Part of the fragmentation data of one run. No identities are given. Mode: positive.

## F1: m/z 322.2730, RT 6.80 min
<peaks>
322.268   100
251.079   30
264.099   24
234.898   19
241.943   18
276.919   18
223.114   16
215.941   14
145.017   14
176.022   14
280.950   9
</peaks>

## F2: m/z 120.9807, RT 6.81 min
<peaks>
120.982   100
84.961   71
102.970   53
100.031   49
88.020   24
102.024   19
</peaks>

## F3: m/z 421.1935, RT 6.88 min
<peaks>
421.198   100
359.251   86
333.227   35
360.249   35
289.202   31
328.810   31
271.189   30
268.085   29
414.209   29
240.116   28
356.915   28
307.227   26
315.220   26
325.268   25
347.326   25
326.275   22
283.150   21
255.232   21
83.107   20
254.186   20
341.246   20
392.813   20
405.327   20
287.179   20
370.856   19
327.275   19
375.240   18
359.437   18
</peaks>

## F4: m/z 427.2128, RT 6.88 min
<peaks>
427.209   100
407.841   8
366.865   7
90.972   6
328.321   6
95.083   6
196.914   6
183.101   5
308.904   5
322.794   5
144.934   4
133.088   4
224.134   4
261.126   4
340.897   4
115.080   4
418.748   4
243.906   4
309.054   4
242.914   3
257.191   3
305.314   3
378.859   3
278.889   3
359.252   3
380.863   3
418.110   3
363.237   2
</peaks>

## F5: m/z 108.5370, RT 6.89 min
<peaks>
99.530   100
108.539   48
97.029   16
79.942   9
89.506   9
89.171   3
</peaks>

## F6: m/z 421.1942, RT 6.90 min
<peaks>
359.252   100
421.196   76
253.184   64
342.242   61
333.227   55
271.194   54
297.211   53
320.390   53
254.192   50
149.024   49
369.223   42
377.246   42
289.205   40
312.386   40
360.234   40
181.024   39
239.153   38
304.159   38
307.218   37
404.230   34
363.130   34
195.119   32
269.169   32
231.059   30
270.179   30
330.914   30
326.118   30
341.233   29
</peaks>

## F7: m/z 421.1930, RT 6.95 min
<peaks>
421.198   100
385.034   60
247.884   43
315.216   41
410.889   39
283.263   36
383.351   34
305.107   31
217.192   30
239.143   29
292.143   29
403.317   29
293.088   28
222.909   27
384.297   26
418.392   26
360.250   26
350.863   24
289.204   24
299.059   23
333.238   23
419.254   23
406.168   23
318.220   22
414.884   22
177.114   21
319.211   21
289.168   20
</peaks>

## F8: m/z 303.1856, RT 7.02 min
<peaks>
303.184   100
251.922   22
229.118   16
267.162   15
285.172   15
239.106   12
274.206   10
280.908   10
286.239   10
280.940   10
257.223   9
272.066   8
132.997   3
</peaks>

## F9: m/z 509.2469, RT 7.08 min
<peaks>
509.245   100
507.494   13
447.297   11
498.493   6
271.194   5
177.113   5
429.282   4
403.287   3
448.299   3
442.479   3
506.825   3
307.214   3
189.040   3
315.231   3
289.203   3
87.048   3
359.252   3
450.252   3
311.297   3
287.190   2
227.183   2
385.255   2
465.222   2
412.248   2
111.106   2
269.186   2
284.133   2
316.708   2
</peaks>

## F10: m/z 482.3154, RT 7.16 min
<peaks>
482.312   100
479.314   10
285.848   9
331.187   8
428.844   8
264.059   8
98.060   8
446.286   7
379.134   7
480.302   7
237.115   7
233.067   6
396.253   6
161.112   6
312.310   6
261.104   6
373.208   6
265.880   6
232.942   6
318.864   5
251.098   5
399.247   5
456.242   4
479.805   4
149.122   4
367.179   4
436.052   3
442.831   2
</peaks>

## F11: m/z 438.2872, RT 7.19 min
<peaks>
438.284   100
435.776   25
436.285   14
418.340   8
390.859   8
253.915   8
108.086   8
138.063   7
334.190   7
349.897   7
133.082   7
417.329   6
361.349   6
272.918   6
392.860   5
205.957   5
252.089   5
340.195   5
290.896   4
331.296   2
227.813   1
</peaks>

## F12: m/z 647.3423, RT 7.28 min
<peaks>
647.339   100
527.394   14
528.391   3
311.295   3
645.391   3
645.425   2
644.885   2
577.865   2
619.379   2
527.792   2
188.108   2
213.071   2
306.210   2
644.759   2
632.871   2
282.281   2
290.128   2
543.391   2
544.383   2
221.051   2
221.950   2
461.276   1
499.830   1
345.160   1
576.955   1
89.076   1
441.265   1
479.235   1
</peaks>

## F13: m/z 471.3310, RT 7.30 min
<peaks>
471.329   100
469.312   14
313.202   3
469.253   3
428.841   3
463.805   3
391.359   3
263.118   2
239.938   2
411.295   2
430.968   2
452.824   2
141.125   2
448.843   2
438.351   2
163.147   2
468.863   2
448.864   2
414.318   2
433.170   1
469.387   1
281.194   1
413.325   1
213.105   1
468.285   1
446.846   1
262.887   1
358.864   1
</peaks>

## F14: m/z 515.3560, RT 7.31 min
<peaks>
515.351   100
471.304   8
435.355   8
496.300   8
513.367   8
496.829   8
249.900   8
405.156   8
299.023   7
320.883   6
309.290   6
482.737   6
87.046   6
359.255   6
492.846   5
332.851   5
486.778   5
99.044   5
457.371   5
397.275   5
441.289   5
433.280   5
421.147   4
369.118   4
167.069   4
340.968   4
360.244   3
465.151   3
</peaks>

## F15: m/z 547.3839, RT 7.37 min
<peaks>
547.379   100
515.356   99
545.402   47
516.355   46
473.348   36
124.080   7
474.358   7
317.839   6
307.126   5
420.873   4
131.105   4
232.124   4
391.866   4
529.801   4
177.111   4
359.870   4
362.366   4
473.201   4
343.856   4
461.781   4
221.152   4
489.326   4
308.122   3
241.215   3
475.163   3
517.341   3
527.502   3
517.372   3
</peaks>

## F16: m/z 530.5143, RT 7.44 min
<peaks>
507.490   100
312.869   58
510.989   45
175.097   45
509.488   44
520.532   41
395.474   40
100.114   38
89.063   37
261.204   37
455.313   36
507.569   36
424.493   33
478.912   33
159.110   32
351.896   32
225.086   32
420.836   32
261.179   31
136.113   31
360.124   28
397.270   27
387.741   27
449.846   26
452.790   26
509.939   26
238.952   25
456.772   24
</peaks>

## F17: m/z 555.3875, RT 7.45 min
<peaks>
555.385   100
311.298   17
419.386   16
541.466   14
484.345   13
151.146   12
468.830   12
537.433   11
329.236   10
539.262   10
516.625   9
428.381   9
117.101   8
539.197   7
516.745   7
430.724   7
519.731   6
311.814   4
362.695   2
</peaks>

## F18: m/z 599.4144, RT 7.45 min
<peaks>
599.412   100
133.089   20
440.845   18
453.411   17
124.084   16
340.330   15
293.139   14
321.116   14
553.782   13
597.393   13
189.042   13
282.268   13
536.757   12
507.828   12
379.283   11
311.296   10
528.747   10
338.320   9
527.227   9
385.153   9
557.184   8
583.434   8
310.280   8
562.806   8
597.293   7
</peaks>

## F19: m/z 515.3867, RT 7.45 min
<peaks>
515.393   100
472.196   14
470.715   12
269.917   12
374.861   11
512.551   11
483.265   11
454.946   11
497.272   11
498.658   10
420.074   10
285.839   10
330.384   9
513.217   8
307.146   8
450.827   8
233.067   8
487.362   8
234.073   8
445.804   8
498.792   7
430.839   7
425.780   7
415.182   7
321.924   7
178.125   6
419.255   6
390.268   6
</peaks>

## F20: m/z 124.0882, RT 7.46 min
<peaks>
124.087   100
123.109   20
124.126   15
123.092   8
</peaks>

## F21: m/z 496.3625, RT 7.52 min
<peaks>
241.948   100
374.238   72
232.933   67
131.067   64
339.269   61
364.169   58
396.269   58
322.128   57
319.914   55
442.771   54
494.372   53
189.043   45
327.222   45
382.825   44
477.290   44
303.012   44
439.319   43
115.038   42
426.291   42
340.873   41
368.264   39
396.921   39
413.869   39
450.825   37
496.359   35
390.322   35
441.214   32
493.522   27
</peaks>

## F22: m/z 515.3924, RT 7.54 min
<peaks>
515.394   100
513.342   13
310.915   11
119.099   11
175.115   11
512.395   11
137.131   10
309.162   10
511.309   10
187.160   9
256.141   9
252.963   9
473.039   9
507.485   8
283.901   8
303.078   8
207.047   7
450.823   7
503.219   7
249.937   6
384.280   6
383.315   6
284.189   5
460.259   4
197.117   3
431.973   2
94.975   2
227.943   2
</peaks>

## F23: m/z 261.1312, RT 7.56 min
<peaks>
261.131   100
154.919   14
198.191   12
97.104   11
189.046   8
168.073   7
87.061   2
231.910   2
</peaks>

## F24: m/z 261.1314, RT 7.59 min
<peaks>
261.131   100
112.990   16
203.900   14
184.892   13
248.936   12
202.899   10
167.021   9
</peaks>

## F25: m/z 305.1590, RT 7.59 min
<peaks>
305.160   100
246.143   16
303.123   13
303.232   9
</peaks>

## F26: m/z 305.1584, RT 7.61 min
<peaks>
305.156   100
234.853   10
225.089   9
245.022   4
</peaks>

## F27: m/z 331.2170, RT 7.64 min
<peaks>
331.214   100
313.206   25
97.047   13
147.087   13
313.284   13
295.192   12
79.019   10
316.224   8
291.223   8
313.092   7
314.231   5
296.934   2
222.944   2
301.765   2
</peaks>

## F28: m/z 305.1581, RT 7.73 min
<peaks>
305.157   100
170.960   11
281.898   7
236.907   7
285.062   4
151.980   4
158.195   2
</peaks>

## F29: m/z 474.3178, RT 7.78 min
<peaks>
474.319   100
453.049   29
315.189   26
457.266   24
472.331   24
429.179   24
222.979   22
217.146   21
421.264   20
276.898   19
363.166   19
469.252   19
471.298   19
441.311   14
448.854   12
429.278   10
200.006   5
115.127   5
</peaks>

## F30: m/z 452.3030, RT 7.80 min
<peaks>
452.298   100
97.103   32
442.314   25
368.225   22
356.845   20
363.191   20
245.069   17
385.830   16
408.004   15
185.083   5
281.173   5
</peaks>

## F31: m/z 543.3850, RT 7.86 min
<peaks>
543.389   100
468.810   26
207.051   22
524.327   16
462.106   16
469.358   15
323.267   15
485.399   15
107.103   14
507.507   14
540.853   13
360.223   12
514.808   12
489.307   11
540.407   10
301.055   10
438.859   7
523.258   6
524.525   5
106.069   4
175.188   4
</peaks>

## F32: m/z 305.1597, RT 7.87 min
<peaks>
305.160   100
282.900   19
235.892   15
239.236   13
283.894   12
280.908   11
287.080   7
</peaks>

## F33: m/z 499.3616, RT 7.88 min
<peaks>
499.359   100
457.109   10
497.343   7
304.862   6
332.872   6
390.857   6
184.892   5
485.290   4
182.090   3
277.214   3
481.797   3
497.667   2
400.852   1
497.126   1
398.677   1
</peaks>

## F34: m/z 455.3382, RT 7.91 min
<peaks>
439.324   100
453.795   87
116.985   86
292.061   83
323.297   83
382.300   75
398.328   69
181.070   68
437.251   65
323.852   59
453.342   44
434.246   38
440.833   38
453.398   32
</peaks>

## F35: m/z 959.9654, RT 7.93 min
<peaks>
959.952   100
938.951   38
588.321   34
368.220   34
957.955   31
955.888   31
876.554   31
617.371   29
911.132   29
881.546   27
353.145   26
800.459   25
927.029   25
748.698   25
745.399   24
310.283   23
955.646   22
471.119   21
524.790   21
890.636   21
928.826   20
625.341   19
716.647   19
885.547   19
740.682   17
611.388   17
683.508   13
456.241   12
</peaks>

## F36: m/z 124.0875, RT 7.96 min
<peaks>
124.087   100
123.091   11
124.056   9
124.034   4
124.136   4
123.166   2
</peaks>

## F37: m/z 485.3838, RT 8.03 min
<peaks>
485.379   100
455.333   27
483.364   19
326.860   11
310.914   11
387.254   9
183.136   8
320.856   8
413.327   8
374.912   7
360.197   7
264.242   6
331.186   5
359.210   5
330.248   4
361.847   4
410.730   4
483.245   2
323.025   2
457.050   1
</peaks>

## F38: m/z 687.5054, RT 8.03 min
<peaks>
687.502   100
309.278   36
634.708   36
431.121   33
89.059   31
684.932   29
283.259   29
159.110   26
685.076   23
406.206   21
412.857   21
216.929   21
575.186   20
605.177   20
605.442   17
390.240   16
633.438   16
376.370   14
641.748   14
450.225   14
621.410   13
680.382   12
598.735   11
251.126   6
487.731   6
539.312   6
646.035   6
</peaks>

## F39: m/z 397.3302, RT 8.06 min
<peaks>
397.332   100
395.316   41
340.836   29
80.962   21
237.159   19
244.855   16
278.891   16
370.862   16
381.183   11
289.122   7
145.193   5
240.102   4
</peaks>

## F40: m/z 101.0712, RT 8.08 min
<peaks>
101.071   100
100.152   26
</peaks>

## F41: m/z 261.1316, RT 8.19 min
<peaks>
199.094   100
183.175   78
156.890   65
</peaks>

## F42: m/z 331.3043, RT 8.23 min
<peaks>
313.296   100
94.039   61
162.902   57
117.074   52
329.237   44
264.828   40
327.869   29
264.102   25
302.854   24
272.888   24
314.856   21
327.909   19
</peaks>

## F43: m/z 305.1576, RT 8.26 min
<peaks>
305.157   100
264.165   15
268.026   12
258.003   10
285.863   4
</peaks>

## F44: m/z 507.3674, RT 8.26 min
<peaks>
507.370   100
463.307   17
370.794   16
313.267   16
271.899   16
472.765   15
441.330   15
461.806   15
285.807   14
392.362   13
242.848   12
425.280   12
441.828   10
</peaks>

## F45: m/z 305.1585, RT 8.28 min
<peaks>
305.159   100
202.857   12
289.131   9
163.905   8
165.011   8
</peaks>

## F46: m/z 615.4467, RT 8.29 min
<peaks>
615.446   100
515.353   66
473.345   34
516.354   31
583.418   9
613.452   7
474.347   6
517.355   4
300.909   3
402.711   3
613.833   3
536.848   3
140.080   3
597.431   3
266.173   3
301.279   3
479.379   3
613.501   3
197.112   3
472.327   3
474.431   2
575.802   2
272.058   2
415.222   2
584.433   2
136.998   2
241.107   2
357.222   2
</peaks>

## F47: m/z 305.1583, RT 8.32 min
<peaks>
305.160   100
263.888   12
267.991   12
234.834   11
286.818   10
279.975   9
266.131   8
256.204   3
</peaks>

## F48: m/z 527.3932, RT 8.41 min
<peaks>
527.393   100
385.291   17
525.364   13
342.779   13
427.296   10
375.200   9
299.292   9
360.848   9
197.115   9
401.044   8
356.147   7
416.260   7
250.186   7
482.754   7
418.807   6
263.135   6
409.327   5
377.216   4
465.317   2
496.350   1
</peaks>

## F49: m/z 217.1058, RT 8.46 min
<peaks>
217.107   100
119.848   5
</peaks>

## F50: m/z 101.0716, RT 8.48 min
<peaks>
101.071   100
</peaks>

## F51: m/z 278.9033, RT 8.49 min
<peaks>
166.089   100
278.907   61
178.047   41
242.909   37
276.939   26
231.861   20
277.107   19
261.897   19
</peaks>

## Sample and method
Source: Homo sapiens
Instrument: maXis
This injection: clinical group: healthy; extract: ethanol-water 1:1; method: C18 reverse phase, ESI positive, maXis; material: facial skin swab
Study: Shiseido skin samples
MassIVE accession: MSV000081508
